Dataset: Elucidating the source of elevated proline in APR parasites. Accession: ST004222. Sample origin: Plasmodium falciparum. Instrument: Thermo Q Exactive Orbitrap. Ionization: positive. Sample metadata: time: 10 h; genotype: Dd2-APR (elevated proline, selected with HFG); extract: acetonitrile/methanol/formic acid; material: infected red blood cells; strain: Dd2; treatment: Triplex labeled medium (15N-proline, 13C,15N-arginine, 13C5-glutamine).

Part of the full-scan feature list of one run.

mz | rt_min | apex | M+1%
204.135 | 9.45 | 1.8e5 | -
353.130 | 9.46 | 2.0e5 | 20
84.081 | 9.47 | 9.0e5 | -
226.116 | 9.47 | 2.1e5 | -
251.161 | 9.48 | 2.5e5 | 15
246.182 | 9.49 | 3.7e5 | -
113.964 | 9.49 | 2.3e5 | -
182.986 | 9.50 | 1.1e6 | -
118.065 | 9.50 | 1.0e6 | -
141.959 | 9.50 | 6.8e5 | -
144.982 | 9.50 | 4.9e5 | -
159.969 | 9.50 | 3.6e5 | -
138.996 | 9.50 | 2.3e5 | -
235.081 | 9.50 | 2.2e5 | -
118.087 | 9.51 | 3.5e5 | -
272.107 | 9.51 | 3.1e5 | 14
203.151 | 9.52 | 1.8e5 | -
203.139 | 9.54 | 2.3e5 | -
144.102 | 9.54 | 4.1e5 | -
118.065 | 9.55 | 1.0e6 | -
118.065 | 9.57 | 9.9e5 | -
298.151 | 9.58 | 4.5e5 | 13
268.164 | 9.61 | 3.5e5 | 12
302.135 | 9.62 | 4.5e5 | -
566.331 | 9.62 | 2.5e5 | 34
118.065 | 9.63 | 1.0e6 | -
285.145 | 9.64 | 3.1e5 | 16
123.075 | 9.66 | 5.0e5 | -
234.145 | 9.66 | 5.3e5 | 12
266.110 | 9.66 | 1.8e5 | -
131.118 | 9.68 | 5.8e5 | -
124.087 | 9.68 | 5.3e5 | -
118.086 | 9.68 | 5.3e5 | -
261.088 | 9.68 | 4.9e5 | -
143.082 | 9.68 | 2.8e5 | -
132.077 | 9.68 | 2.4e5 | -
118.065 | 9.69 | 1.0e6 | -
148.043 | 9.69 | 1.8e5 | -
118.066 | 9.70 | 1.0e6 | -
217.155 | 9.71 | 2.1e5 | -
101.079 | 9.71 | 6.2e5 | 4
89.108 | 9.74 | 2.8e5 | -
161.129 | 9.75 | 6.8e5 | 8
355.173 | 9.75 | 2.0e5 | 18
118.065 | 9.77 | 1.0e6 | -
171.149 | 9.77 | 6.6e5 | -
157.134 | 9.79 | 3.3e5 | 9
156.150 | 9.79 | 2.7e5 | -
262.140 | 9.80 | 3.6e5 | 15
118.065 | 9.81 | 1.0e6 | -
219.134 | 9.81 | 6.2e5 | 12
319.073 | 9.81 | 5.6e5 | 11
376.256 | 9.82 | 4.2e5 | 21
131.118 | 9.82 | 2.2e5 | -
192.123 | 9.83 | 6.8e5 | 11
239.139 | 9.84 | 5.7e5 | 12
362.759 | 9.87 | 2.2e5 | 45
118.065 | 9.87 | 1.1e6 | -
171.149 | 9.89 | 1.4e6 | 10
275.208 | 9.89 | 6.1e5 | 15
72.081 | 9.89 | 5.2e5 | -
205.119 | 9.89 | 2.0e5 | -
200.176 | 9.90 | 4.4e5 | 13
174.113 | 9.91 | 2.6e5 | 12
246.182 | 9.92 | 3.2e5 | 11
244.112 | 9.93 | 4.5e5 | 12
103.123 | 9.93 | 2.8e5 | 5
286.105 | 9.96 | 3.4e5 | 10
223.634 | 9.96 | 8.1e5 | -
446.262 | 9.98 | 4.4e5 | -
272.172 | 10.02 | 4.0e5 | 11
345.250 | 10.04 | 4.8e5 | 17
242.158 | 10.07 | 4.8e5 | -
161.129 | 10.07 | 8.0e5 | -
257.198 | 10.07 | 5.4e5 | -
144.102 | 10.08 | 5.5e5 | 9
118.066 | 10.11 | 1.0e6 | -
309.229 | 10.12 | 3.0e5 | 15
215.619 | 10.13 | 2.0e5 | 20
118.066 | 10.14 | 1.1e6 | -
163.116 | 10.17 | 3.8e5 | -
118.065 | 10.18 | 1.1e6 | -
244.166 | 10.19 | 1.1e6 | -
250.094 | 10.20 | 3.9e5 | 12
118.065 | 10.21 | 9.9e5 | -
298.097 | 10.21 | 2.6e5 | -
156.150 | 10.23 | 5.4e5 | 9
146.165 | 10.23 | 4.0e5 | -
164.930 | 10.24 | 5.1e5 | -
142.948 | 10.25 | 4.8e5 | -
375.224 | 10.28 | 7.7e5 | 19
146.165 | 10.29 | 4.7e5 | -
176.148 | 10.31 | 5.3e5 | -
113.108 | 10.32 | 5.3e5 | 8
130.087 | 10.32 | 4.3e5 | 7
118.065 | 10.33 | 1.1e6 | -
146.165 | 10.33 | 4.4e5 | -
252.135 | 10.35 | 4.8e5 | 15
234.197 | 10.35 | 2.6e5 | 17
113.108 | 10.35 | 3.9e5 | -
